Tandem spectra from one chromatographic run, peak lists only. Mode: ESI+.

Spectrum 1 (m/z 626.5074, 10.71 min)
strong (>30%): 327.2284 328.2314 623.0301
medium (5-30%): 248.9108 282.8979 322.2719 329.2405 457.9981 614.7112 624.0350

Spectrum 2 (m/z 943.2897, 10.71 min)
strong (>30%): 322.2714
medium (5-30%): 320.1979 323.2762 325.2157 327.2289 367.1413 404.9467 643.4410 644.0086 645.0112

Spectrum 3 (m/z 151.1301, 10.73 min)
strong (>30%): 134.0959 135.1036
medium (5-30%): 120.0799 136.1067 151.1303

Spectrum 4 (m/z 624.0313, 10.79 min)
strong (>30%): 622.0295
medium (5-30%): 393.9687 540.0034 558.0181
weak (<5%): 413.9782 455.9821 457.9824 475.9931 477.9863 624.0328

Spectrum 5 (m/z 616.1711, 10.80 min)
strong (>30%): 557.1603 558.1602 616.1718
medium (5-30%): 373.8412 489.9042 498.1495 511.1641 547.8083 557.2303 568.0406

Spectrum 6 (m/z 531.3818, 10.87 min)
strong (>30%): 531.3887
medium (5-30%): 239.1430 280.9232 333.2341 368.8785 411.2590 412.1716 469.9628 486.8959 512.3077

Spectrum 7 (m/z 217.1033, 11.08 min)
strong (>30%): 217.1053
medium (5-30%): 93.0679 135.9249 176.1287 184.1119 203.0917 205.0847 215.2136

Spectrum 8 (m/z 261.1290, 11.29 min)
strong (>30%): 261.1290
medium (5-30%): 161.0616 189.1225 196.9697 204.9736 222.9102 238.9491 241.0117 258.2853 259.2844

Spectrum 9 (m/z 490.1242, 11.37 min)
strong (>30%): 217.0950 260.1515
medium (5-30%): 187.0835 203.1200 205.0925 218.1071 245.1263 261.1583 330.9419 448.0888

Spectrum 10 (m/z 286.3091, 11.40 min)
strong (>30%): 286.3102
medium (5-30%): 154.9476 171.9775 187.1460 193.9839 228.9196 247.1366 257.2211 269.2260
weak (<5%): 213.1571

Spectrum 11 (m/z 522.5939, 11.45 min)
strong (>30%): 522.5978
medium (5-30%): 97.1102 270.3215 280.9364 290.1169 326.6762 369.1728 436.8378 451.4033 511.4160

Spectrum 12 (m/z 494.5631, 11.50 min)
strong (>30%): 494.5662
medium (5-30%): 257.2309 257.9112 270.3109 288.9249 332.2320 424.7881 431.1036 492.5684 492.8114

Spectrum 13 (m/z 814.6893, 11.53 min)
strong (>30%): 184.0718
medium (5-30%): 126.0032 158.9644 160.0931 310.8475 765.1326 775.8553 806.6611 812.6679 814.6906

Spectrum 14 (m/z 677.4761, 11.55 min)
strong (>30%): 677.4792
medium (5-30%): 226.9486 345.9005 404.9026 418.9181 426.8250 491.3147 492.8466 554.1478 621.1821

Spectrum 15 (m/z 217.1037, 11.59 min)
strong (>30%): 217.1044
medium (5-30%): 125.9898 135.0770 151.9744 169.9530 174.9895 195.8651 203.1370
weak (<5%): 152.0701 193.0012

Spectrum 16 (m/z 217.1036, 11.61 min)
strong (>30%): 217.1041
medium (5-30%): 117.9939 150.0107 184.9933 194.9721 213.1485
weak (<5%): 137.0107

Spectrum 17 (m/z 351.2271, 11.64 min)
strong (>30%): 349.1786 351.2284
medium (5-30%): 179.1766 203.9747 253.1108 264.2688 329.6868 335.2899 349.1285 349.2772

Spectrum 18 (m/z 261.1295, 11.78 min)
strong (>30%): 261.1300
medium (5-30%): 130.9979 163.1495 188.0866 219.9428 219.9989 222.1769 237.9718 259.0952 259.2793

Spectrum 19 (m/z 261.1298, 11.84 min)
strong (>30%): 261.1327
medium (5-30%): 156.9535 165.1615 181.0249 189.8677 198.9776 203.1468 240.0580 246.1273 259.2809

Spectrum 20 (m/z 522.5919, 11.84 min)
strong (>30%): 522.5964
medium (5-30%): 184.1254 189.9555 218.9258 270.3143 298.9666 300.1033 319.2372 485.9084
weak (<5%): 441.1702

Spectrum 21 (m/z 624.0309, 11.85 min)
strong (>30%): 622.0290
medium (5-30%): 393.9699 475.9937 477.9886 540.0048 558.0172
weak (<5%): 125.9894 354.9475 413.9766 415.9772

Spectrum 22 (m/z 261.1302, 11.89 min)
strong (>30%): 261.1310
medium (5-30%): 120.0784 132.0593 137.0992 172.8844 174.9921 191.1010 242.8846 246.2428 259.2810

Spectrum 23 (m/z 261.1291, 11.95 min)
strong (>30%): 261.1298
medium (5-30%): 97.9929 128.9853 135.0030 203.1399 204.1482 213.1718 245.1541 259.0856 259.1264

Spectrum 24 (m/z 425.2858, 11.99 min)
strong (>30%): 425.2860
medium (5-30%): 163.1545 184.0739 202.9583 379.2089 385.9628 410.0608 423.2855 423.3165 423.3678

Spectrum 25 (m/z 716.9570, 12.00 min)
strong (>30%): 184.0743 716.9528
medium (5-30%): 255.8950 352.9801 411.2707 425.1940 461.3517 494.5534 514.2596 575.5403

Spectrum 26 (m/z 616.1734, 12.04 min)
strong (>30%): 557.1601 558.1647 616.1732
medium (5-30%): 259.1752 335.1513 498.1496 499.2607 569.8824 613.9170 614.1831

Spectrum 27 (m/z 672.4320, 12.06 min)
strong (>30%): 672.4323
medium (5-30%): 184.0659 226.9480 262.9278 288.9317 463.8604 473.9706 488.7551 588.8566 670.4861

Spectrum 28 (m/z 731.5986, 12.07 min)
strong (>30%): 184.0736
medium (5-30%): 135.1140 309.3009 374.2261 589.5224 589.5576 591.5715 685.8528 698.2768 731.5970

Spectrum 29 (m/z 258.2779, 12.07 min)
strong (>30%): 258.2762
medium (5-30%): 113.0761 159.1351 170.1269 174.9974 193.9757 210.8881 226.8887 227.1555

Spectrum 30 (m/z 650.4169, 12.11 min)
strong (>30%): 650.4212
medium (5-30%): 152.1487 244.9702 264.2767 270.9722 446.3602 449.8700 509.5005 647.4561 647.9363

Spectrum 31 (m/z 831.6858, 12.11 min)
strong (>30%): 184.0737 831.6869
medium (5-30%): 135.0076 431.0457 545.7935 554.4618 688.6075 731.7427 829.6589 829.7021

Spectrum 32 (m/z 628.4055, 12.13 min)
strong (>30%): 628.4050
medium (5-30%): 129.9874 238.9676 260.1662 289.0095 312.0383 362.2915 381.8413 609.3888 626.4363

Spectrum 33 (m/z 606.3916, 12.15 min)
strong (>30%): 606.3989
medium (5-30%): 289.2397 323.2215 434.9262 440.0756 494.8017 564.1436 590.5870 596.2010 603.4363

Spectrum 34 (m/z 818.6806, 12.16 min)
strong (>30%): 184.0733
medium (5-30%): 185.0733 283.2864 651.9152 702.4695 736.9960 743.9985 814.6885 815.6931 818.6831

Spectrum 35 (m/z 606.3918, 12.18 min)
strong (>30%): 606.3903
medium (5-30%): 177.1074 184.0769 290.8871 603.9382 604.4127
weak (<5%): 135.0077 434.8808 565.7806 603.4006

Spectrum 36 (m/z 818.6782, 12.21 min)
strong (>30%): 184.0724
medium (5-30%): 185.0728 286.3107 322.9534 348.9390 394.0953 706.7490 816.6219 816.7004 818.6819

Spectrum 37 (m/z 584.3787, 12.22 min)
strong (>30%): 584.3811
medium (5-30%): 135.0030 226.9486 319.1339 323.1927 335.3080 354.0168 393.2657 534.3005 543.2902

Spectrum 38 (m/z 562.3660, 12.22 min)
strong (>30%): 562.3691
medium (5-30%): 131.1392 146.0902 243.1513 256.2582 302.1649 316.9370 333.2121 504.2938 543.4572

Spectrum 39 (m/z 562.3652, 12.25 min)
strong (>30%): 562.3679
medium (5-30%): 286.3157 302.9437 313.3120 392.9538 559.4235 560.4229
weak (<5%): 256.2686 517.3422 525.0070

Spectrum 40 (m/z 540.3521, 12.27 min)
strong (>30%): 540.3563
medium (5-30%): 177.1205 200.9531 256.2625 283.2595 311.2919 355.0960 465.5077 521.3699 537.6058

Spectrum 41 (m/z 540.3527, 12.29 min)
strong (>30%): 540.3517
medium (5-30%): 184.8876 196.9780 221.1309 311.3109 320.2299 356.8871 485.2940 505.3714 537.5716

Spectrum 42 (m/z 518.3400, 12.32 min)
strong (>30%): 518.3416
medium (5-30%): 177.1072 236.9228 254.1375 400.0395 471.2620 493.8013 515.3871 516.3379 516.3936

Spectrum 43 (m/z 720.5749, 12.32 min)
strong (>30%): 184.0720 720.5779
medium (5-30%): 124.9954 350.8260 372.2916 577.5511 578.5457 584.9077 717.5948 718.5745

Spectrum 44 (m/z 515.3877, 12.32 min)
strong (>30%): 135.0052 212.2367 302.1856 321.9023 445.2675 446.7764 473.3078 512.3479 512.4740 515.3953

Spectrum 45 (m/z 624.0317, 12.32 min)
strong (>30%): 622.0282
medium (5-30%): 393.9650 415.9752 540.0081 558.0162
weak (<5%): 289.9468 413.9745 457.9827 476.0023 477.9868

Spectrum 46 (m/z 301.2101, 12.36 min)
strong (>30%): 301.2101
medium (5-30%): 122.0559 196.1829 211.1600 240.2407 249.1088 258.2529 258.8871 275.2514 276.2664

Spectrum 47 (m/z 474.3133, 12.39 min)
strong (>30%): 474.3188
medium (5-30%): 134.9985 161.1375 218.9377 264.8712 348.9466 379.3142 471.2930 471.3276 471.3652

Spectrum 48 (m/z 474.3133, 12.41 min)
strong (>30%): 474.3164
medium (5-30%): 107.0468 240.9748 243.2074 270.9738 324.8840 333.1834 463.4237 470.7449 472.4904

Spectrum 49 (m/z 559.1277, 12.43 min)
strong (>30%): 559.1313
medium (5-30%): 200.9476 216.9163 226.9548 256.2636 347.8877 369.8541 424.9033 489.0063 555.4750

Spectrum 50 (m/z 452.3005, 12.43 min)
strong (>30%): 452.3033
medium (5-30%): 123.1202 135.0794 185.0990 282.9550 314.9986 326.9931 360.9029 374.1802 433.3424

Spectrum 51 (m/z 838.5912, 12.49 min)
strong (>30%): 184.0708 226.9503 282.9548 488.7859 553.4628 780.5787 835.6746 836.6199 836.6658 838.5995

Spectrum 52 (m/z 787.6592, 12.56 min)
strong (>30%): 184.0736
medium (5-30%): 125.0001 186.0806 198.9722 200.9478 320.1735 338.1645 504.3438 605.5532 785.6490

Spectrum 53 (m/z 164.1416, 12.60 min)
strong (>30%): 134.0938 135.1043 164.1434
medium (5-30%): 105.0302 106.0668 142.9656 145.0890 147.0879 149.1194 162.1290

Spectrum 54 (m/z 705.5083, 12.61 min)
strong (>30%): 184.0737 562.5316 705.5080
medium (5-30%): 135.1188 174.9528 245.1636 343.1231 561.5334 563.5234 703.5711

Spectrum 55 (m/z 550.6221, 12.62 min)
strong (>30%): 550.6284
medium (5-30%): 137.1295 192.9654 198.9747 298.3489 312.9837 375.1855 398.7313 422.2366 489.4200

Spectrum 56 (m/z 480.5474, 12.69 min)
strong (>30%): 480.5488
medium (5-30%): 135.0055 210.0629 216.9224 225.0820 256.3001 295.8780 328.9397 382.3399 464.5148

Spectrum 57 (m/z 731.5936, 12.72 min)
strong (>30%): 184.0721 591.5618
medium (5-30%): 111.1155 135.0008 226.9609 325.3148 326.1517 589.5502 590.5632 592.5733

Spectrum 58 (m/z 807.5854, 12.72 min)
strong (>30%): 184.0725 807.5919
medium (5-30%): 146.9785 147.9848 200.9555 443.2673 532.8945 549.8608 603.6158 627.4985

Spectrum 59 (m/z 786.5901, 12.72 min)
strong (>30%): 184.0729
medium (5-30%): 135.1072 207.9967 226.9531 252.2790 402.9073 494.5764 753.5240 784.5714 786.5994

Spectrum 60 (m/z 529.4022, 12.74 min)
strong (>30%): 529.4049
medium (5-30%): 107.0488 149.0580 239.1062 255.2082 270.9894 309.1729 364.7469 439.8797 474.3178

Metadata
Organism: Streptococcus sp. C150
MS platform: maXis
Preparation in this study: Biofilm ethyl acetate extraction, then acetonitrile/methanol; UHPLC Kinetex C18 with maXis qTOF, positive ESI, m/z 100-2000, data-dependent MS/MS.
Sample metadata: material: biofilm extract
Project: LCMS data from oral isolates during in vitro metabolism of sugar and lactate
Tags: oral bacteria
